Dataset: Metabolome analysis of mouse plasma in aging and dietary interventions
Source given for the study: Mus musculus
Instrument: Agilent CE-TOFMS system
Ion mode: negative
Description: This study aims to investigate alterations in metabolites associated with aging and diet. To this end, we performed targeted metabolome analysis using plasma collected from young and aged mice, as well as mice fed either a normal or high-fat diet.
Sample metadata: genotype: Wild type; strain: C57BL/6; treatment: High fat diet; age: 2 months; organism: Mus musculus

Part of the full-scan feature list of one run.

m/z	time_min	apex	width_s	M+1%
121.368	20.44	2.0e3	6	-
118.223	20.44	1.9e3	4	-
92.133	20.45	9.9e3	7	-
61.090	20.45	3.2e3	5	-
118.621	20.45	1.8e3	5	-
60.184	20.46	6.6e3	12	-
60.903	20.46	2.6e3	8	-
58.633	20.48	3.6e3	7	-
61.472	20.49	1.9e3	7	-
61.372	20.50	2.0e3	6	-
58.713	20.51	4.1e3	4	-
60.727	20.51	3.2e3	5	-
199.170	20.51	2.6e3	7	-
61.682	20.51	1.6e3	11	-
60.265	20.52	5.8e3	3	-
194.988	20.52	1.7e3	11	-
121.496	20.52	1.7e3	4	-
121.534	20.53	1.7e3	6	-
58.937	20.54	4.7e3	8	-
117.958	20.54	1.4e3	5	-
59.909	20.55	8.0e3	5	-
119.988	20.55	6.2e3	5	-
118.736	20.55	1.7e3	9	-
61.322	20.56	2.1e3	4	-
60.953	20.58	2.5e3	4	-
118.679	20.58	1.7e3	7	-
92.132	20.59	9.9e3	23	-
106.021	20.59	2.1e3	13	-
58.669	20.60	4.0e3	8	-
123.989	20.60	1.9e3	8	-
682.025	20.60	1.8e3	26	-
60.121	20.61	9.0e3	6	-
62.066	20.61	1.4e3	13	-
61.874	20.61	1.4e3	11	-
194.984	20.62	2.1e3	6	-
61.545	20.62	1.7e3	6	-
58.972	20.63	4.3e3	6	-
118.185	20.63	2.0e3	6	-
61.500	20.63	1.8e3	7	-
144.991	20.64	1.7e3	11	-
60.129	20.65	8.7e3	7	-
60.899	20.65	2.6e3	4	-
62.027	20.65	2.4e3	5	-
123.993	20.65	1.9e3	7	-
118.926	20.65	1.8e3	5	-
61.637	20.65	1.5e3	7	-
60.184	20.66	6.6e3	6	-
118.958	20.66	1.7e3	5	-
60.166	20.68	6.8e3	11	-
58.536	20.68	2.9e3	4	-
120.383	20.69	4.4e3	7	-
61.208	20.69	2.4e3	8	-
61.856	20.71	1.5e3	8	-
94.991	20.71	1.4e3	19	-
120.173	20.72	7.2e3	5	-
124.035	20.72	1.9e3	7	-
60.532	20.74	3.8e3	5	-
61.911	20.74	1.4e3	7	-
58.767	20.75	4.2e3	5	-
342.086	20.75	1.9e3	20	-
121.637	20.75	1.6e3	5	-
120.830	20.78	2.8e3	13	-
61.154	20.78	2.4e3	5	-
60.935	20.79	2.6e3	11	-
118.660	20.79	1.7e3	5	-
194.989	20.80	2.0e3	12	-
118.211	20.80	2.0e3	5	-
682.022	20.80	1.6e3	22	-
62.186	20.80	1.4e3	4	-
60.518	20.81	3.8e3	5	-
65.998	20.82	1.5e3	28	-
150.048	20.82	1.4e3	15	-
118.009	20.83	1.7e3	6	-
119.649	20.84	1.3e4	5	-
60.713	20.85	3.3e3	11	-
118.971	20.85	1.7e3	3	-
118.717	20.85	1.6e3	4	-
61.847	20.85	1.4e3	7	-
121.810	20.85	1.4e3	5	-
106.021	20.87	2.1e3	13	-
118.596	20.87	1.8e3	4	-
58.941	20.88	4.7e3	5	-
60.854	20.88	2.8e3	7	-
194.984	20.88	2.1e3	15	-
121.753	20.88	1.5e3	8	-
60.184	20.91	7.0e3	15	-
60.166	20.91	6.9e3	7	-
60.364	20.91	4.8e3	6	-
77.023	20.91	2.3e3	11	-
119.771	20.92	9.3e3	5	-
121.304	20.93	2.1e3	5	-
120.932	20.94	2.5e3	7	-
121.560	20.94	1.6e3	6	-
61.682	20.94	1.6e3	3	-
89.025	20.95	1.5e3	29	-
92.190	20.97	4.7e3	5	-
120.332	20.98	4.8e3	5	-
92.369	20.98	2.7e3	5	-
118.888	20.98	1.6e3	5	-
180.087	20.99	1.4e3	633	-
119.988	21.00	6.3e3	7	-
92.291	21.00	3.5e3	8	-
118.299	21.00	2.0e3	7	-
118.451	21.00	1.9e3	7	-
118.010	21.01	1.9e3	4	-
123.991	21.01	1.9e3	29	-
61.117	21.03	2.6e3	9	-
61.199	21.03	2.4e3	4	-
121.163	21.03	2.4e3	4	-
62.028	21.03	2.3e3	4	-
121.419	21.03	1.8e3	6	-
118.793	21.03	1.6e3	10	-
134.044	21.04	2.9e3	70	-
60.166	21.05	6.8e3	6	-
60.274	21.05	5.5e3	5	-
60.564	21.07	3.7e3	5	-
307.118	21.07	3.7e3	19	-
60.922	21.07	2.6e3	7	-
61.163	21.07	2.4e3	7	-
61.646	21.07	1.6e3	8	-
120.414	21.08	4.4e3	9	-
118.400	21.08	1.8e3	4	-
134.047	21.09	2.4e3	9	-
106.021	21.09	1.6e3	7	-
117.947	21.10	1.4e3	3	-
60.709	21.11	3.1e3	7	-
121.509	21.11	1.8e3	7	-
92.263	21.12	3.7e3	6	-
58.883	21.13	4.0e3	7	-
121.778	21.14	1.4e3	5	-
94.016	21.15	4.7e3	107	-
61.235	21.15	2.3e3	6	-
120.229	21.17	6.1e3	9	-
92.631	21.18	1.6e3	5	-
61.833	21.18	1.5e3	7	-
118.818	21.19	1.6e3	7	-
60.166	21.20	6.6e3	8	-
120.638	21.20	3.2e3	3	-
92.357	21.20	3.1e3	5	-
106.021	21.20	1.8e3	11	-
118.729	21.20	1.8e3	4	-
120.325	21.21	5.0e3	5	-
58.865	21.21	4.2e3	5	-
106.025	21.21	1.8e3	7	-
121.695	21.21	1.6e3	4	-
77.996	21.22	4.1e3	158	-
58.918	21.22	3.9e3	8	-
120.964	21.22	2.5e3	3	-
92.133	21.23	1.1e4	15	-
60.233	21.23	6.2e3	5	-
92.314	21.23	3.0e3	5	-
194.988	21.23	2.2e3	25	-
118.059	21.23	1.9e3	5	-
124.035	21.24	2.0e3	21	-
58.758	21.25	4.2e3	5	-
61.326	21.27	2.1e3	5	-
61.628	21.27	1.6e3	5	-
59.770	21.28	1.0e4	3	-
120.536	21.28	3.9e3	5	-
120.689	21.28	3.3e3	6	-
118.971	21.28	1.7e3	5	-
60.917	21.29	2.6e3	7	-
62.028	21.29	2.5e3	13	-
118.933	21.29	1.9e3	7	-
61.646	21.29	1.5e3	6	-
58.972	21.30	4.3e3	3	-
682.020	21.30	1.6e3	26	-
121.727	21.30	1.5e3	6	-
120.997	21.31	2.5e3	10	-
61.709	21.32	1.6e3	7	-
61.938	21.32	1.4e3	9	-
94.991	21.33	1.5e3	22	-
58.638	21.34	3.7e3	5	-
60.184	21.36	7.0e3	19	-
96.973	21.36	1.9e3	191	-
120.830	21.39	2.8e3	5	-
92.537	21.39	1.8e3	3	-
118.875	21.40	1.6e3	5	-
120.173	21.41	7.4e3	7	-
60.591	21.42	3.5e3	9	-
60.618	21.43	3.5e3	11	-
59.801	21.46	9.8e3	4	-
120.351	21.46	5.2e3	5	-
124.039	21.46	1.7e3	21	-
60.206	21.47	6.3e3	5	-
682.029	21.47	1.6e3	12	-
58.811	21.48	4.3e3	5	-
60.482	21.48	4.2e3	7	-
62.024	21.48	2.3e3	9	-
118.274	21.48	2.0e3	9	-
77.996	21.49	4.0e3	11	-
118.933	21.50	1.6e3	9	-
92.133	21.53	1.0e4	3	-
120.997	21.53	2.4e3	6	-
121.855	21.53	1.4e3	9	-
120.173	21.54	7.8e3	5	-
61.144	21.54	2.4e3	5	-
123.989	21.54	2.1e3	8	-
58.642	21.57	3.9e3	5	-
94.992	21.57	1.5e3	13	-
150.044	21.57	1.4e3	3	-
60.373	21.59	4.9e3	8	-
60.554	21.59	3.7e3	6	-
120.408	21.60	4.3e3	5	-
73.030	21.60	1.4e3	222	-
120.900	21.62	2.7e3	7	-
118.337	21.63	2.0e3	5	-
118.768	21.63	1.7e3	11	-
106.025	21.64	1.9e3	9	-
61.618	21.64	1.7e3	7	-
121.246	21.66	2.3e3	5	-
60.166	21.67	7.3e3	19	-
61.208	21.67	2.3e3	5	-
121.445	21.68	1.9e3	7	-
91.035	21.68	1.7e3	6	-
120.173	21.69	7.1e3	6	-
120.703	21.71	3.0e3	5	-
123.990	21.71	1.6e3	7	-
60.872	21.72	2.9e3	8	-
120.785	21.72	2.8e3	9	-
118.907	21.72	1.6e3	7	-
61.655	21.72	1.6e3	7	-
60.963	21.73	2.4e3	8	-
121.169	21.74	2.5e3	3	-
92.147	21.76	9.9e3	5	-
61.737	21.76	1.5e3	10	-
194.984	21.77	2.1e3	5	-
118.933	21.77	1.8e3	5	-
118.806	21.77	1.5e3	7	-
59.931	21.78	7.7e3	5	-
60.736	21.78	3.1e3	5	-
120.280	21.80	5.5e3	5	-
92.336	21.80	3.1e3	5	-
123.993	21.80	1.7e3	4	-
121.778	21.80	1.4e3	7	-
120.568	21.81	3.6e3	6	-
144.991	21.81	1.7e3	9	-
60.899	21.82	2.6e3	5	-
120.978	21.82	2.4e3	6	-
59.923	21.83	7.8e3	6	-
61.893	21.83	1.4e3	7	-
118.927	21.86	1.7e3	7	-
118.185	21.87	2.1e3	5	-
61.573	21.87	1.8e3	9	-
60.881	21.89	2.6e3	7	-
124.035	21.89	1.8e3	13	-
60.211	21.90	6.5e3	3	-
121.849	21.90	1.4e3	9	-
61.263	21.91	2.1e3	5	-
194.989	21.91	2.0e3	8	-
121.278	21.92	2.1e3	7	-
123.990	21.92	1.8e3	7	-
121.650	21.92	1.6e3	4	-
61.673	21.93	1.5e3	4	-
60.854	21.95	2.8e3	9	-
92.391	21.95	2.6e3	4	-
62.028	21.95	2.5e3	11	-
118.362	21.95	1.9e3	5	-
121.573	21.95	1.7e3	6	-
94.995	21.95	1.5e3	5	-
61.847	21.95	1.5e3	7	-
92.191	21.96	4.7e3	5	-
60.954	21.96	2.5e3	5	-
59.945	21.98	7.6e3	5	-
58.785	21.98	4.2e3	8	-
118.147	21.98	1.9e3	9	-
152.059	21.98	1.7e3	264	-
92.147	21.99	9.8e3	4	-
92.313	22.00	3.2e3	11	-
60.822	22.00	2.7e3	4	-
150.043	22.00	1.8e3	23	-
58.825	22.01	4.1e3	7	-
120.593	22.02	3.7e3	4	-
60.713	22.02	3.2e3	5	-
120.173	22.03	7.4e3	10	-
60.958	22.03	2.5e3	5	-
118.072	22.03	2.0e3	5	-
58.722	22.05	4.3e3	6	-
60.876	22.05	2.8e3	8	-
121.714	22.05	1.5e3	7	-
61.783	22.05	1.4e3	5	-
61.162	22.07	2.5e3	5	-
121.772	22.07	1.5e3	5	-
92.133	22.09	9.5e3	8	-
60.166	22.09	7.1e3	13	-
92.218	22.09	4.0e3	7	-
58.611	22.10	3.6e3	6	-
121.663	22.11	1.6e3	5	-
121.143	22.12	2.7e3	5	-
120.881	22.15	2.6e3	13	-
61.482	22.15	1.9e3	7	-
682.021	22.15	1.8e3	39	-
106.025	22.15	1.7e3	8	-
61.929	22.15	1.5e3	5	-
120.836	22.16	2.7e3	7	-
194.984	22.16	2.1e3	19	-
121.894	22.16	1.4e3	6	-
61.449	22.17	1.9e3	4	-
124.035	22.17	1.8e3	5	-
92.335	22.18	3.0e3	9	-
59.932	22.20	7.6e3	5	-
94.016	22.20	4.6e3	53	-
123.993	22.20	1.9e3	5	-
92.147	22.21	1.0e4	11	-
294.982	22.21	1.8e3	97	-
92.190	22.22	5.0e3	13	-
60.383	22.23	4.7e3	7	-
60.940	22.23	2.7e3	4	-
60.491	22.25	4.2e3	5	-
58.642	22.25	3.7e3	5	-
61.792	22.25	1.5e3	5	-
120.173	22.26	7.1e3	6	-
60.184	22.26	6.9e3	15	-
118.527	22.27	1.9e3	6	-
61.090	22.28	3.1e3	10	-
120.805	22.28	2.7e3	8	-
92.224	22.29	4.3e3	5	-
60.872	22.29	2.7e3	7	-
194.989	22.29	2.2e3	10	-
121.445	22.29	2.0e3	11	-
94.991	22.29	1.6e3	40	-
118.742	22.30	1.7e3	4	-
123.989	22.31	2.0e3	7	-
120.536	22.32	3.8e3	7	-
61.117	22.32	2.7e3	5	-
144.996	22.32	1.8e3	72	-
77.022	22.32	1.6e3	4	-
58.749	22.33	4.2e3	6	-
61.285	22.35	2.2e3	6	-
194.984	22.36	2.1e3	16	-
118.933	22.36	1.7e3	4	-
124.040	22.37	1.8e3	11	-
58.722	22.38	4.1e3	3	-
118.009	22.38	1.7e3	7	-
60.166	22.39	6.8e3	17	-
120.498	22.39	4.0e3	5	-
60.274	22.41	5.5e3	7	-
60.500	22.41	4.0e3	5	-
58.918	22.41	4.0e3	5	-
121.342	22.42	2.0e3	7	-
92.191	22.44	4.5e3	15	-
58.767	22.44	4.3e3	5	-
62.028	22.44	2.5e3	23	-
106.021	22.44	1.7e3	42	-
77.024	22.44	1.4e3	8	-
121.547	22.46	1.9e3	7	-
118.748	22.46	1.7e3	3	-
118.787	22.46	1.7e3	9	-
92.133	22.48	1.0e4	7	-
121.605	22.48	1.6e3	7	-
61.217	22.49	2.3e3	7	-
118.964	22.50	1.7e3	6	-
61.299	22.51	2.1e3	6	-
61.555	22.52	1.7e3	7	-
121.637	22.52	1.6e3	7	-
120.984	22.54	2.4e3	5	-
61.245	22.54	2.2e3	5	-
120.389	22.55	4.9e3	4	-
92.291	22.55	3.3e3	7	-
60.238	22.56	6.2e3	4	-
60.872	22.56	2.7e3	8	-
121.381	22.56	2.1e3	9	-
150.043	22.56	1.5e3	12	-
60.202	22.57	7.0e3	9	-
60.473	22.57	4.2e3	7	-
123.993	22.58	1.9e3	8	-
118.711	22.58	1.8e3	11	-
59.895	22.59	8.6e3	7	-
118.078	22.59	1.9e3	4	-
60.609	22.60	3.5e3	6	-
124.030	22.61	1.8e3	5	-
60.184	22.64	6.4e3	7	-
92.162	22.67	9.4e3	5	-
120.236	22.67	5.8e3	5	-
60.659	22.67	3.4e3	5	-
61.550	22.67	1.7e3	8	-
60.559	22.68	3.7e3	7	-
61.090	22.68	3.1e3	14	-
194.984	22.69	1.9e3	9	-
92.146	22.70	1.1e4	7	-
124.035	22.70	1.7e3	12	-
92.269	22.71	3.6e3	6	-
60.872	22.71	2.7e3	4	-
682.030	22.71	1.7e3	7	-
120.868	22.72	2.5e3	5	-
122.042	22.72	2.5e3	11	-
92.190	22.74	4.7e3	7	-
92.246	22.74	4.0e3	5	-
61.240	22.74	2.3e3	5	-
123.989	22.74	1.9e3	7	-
94.991	22.74	1.7e3	17	-
58.869	22.75	4.2e3	7	-
118.287	22.75	1.9e3	5	-
118.729	22.76	1.7e3	10	-
58.749	22.77	4.4e3	7	-
92.554	22.77	1.6e3	6	-
121.502	22.78	1.7e3	4	-
60.347	22.79	4.9e3	4	-
60.591	22.79	3.4e3	6	-
72.994	22.79	1.4e3	51	-
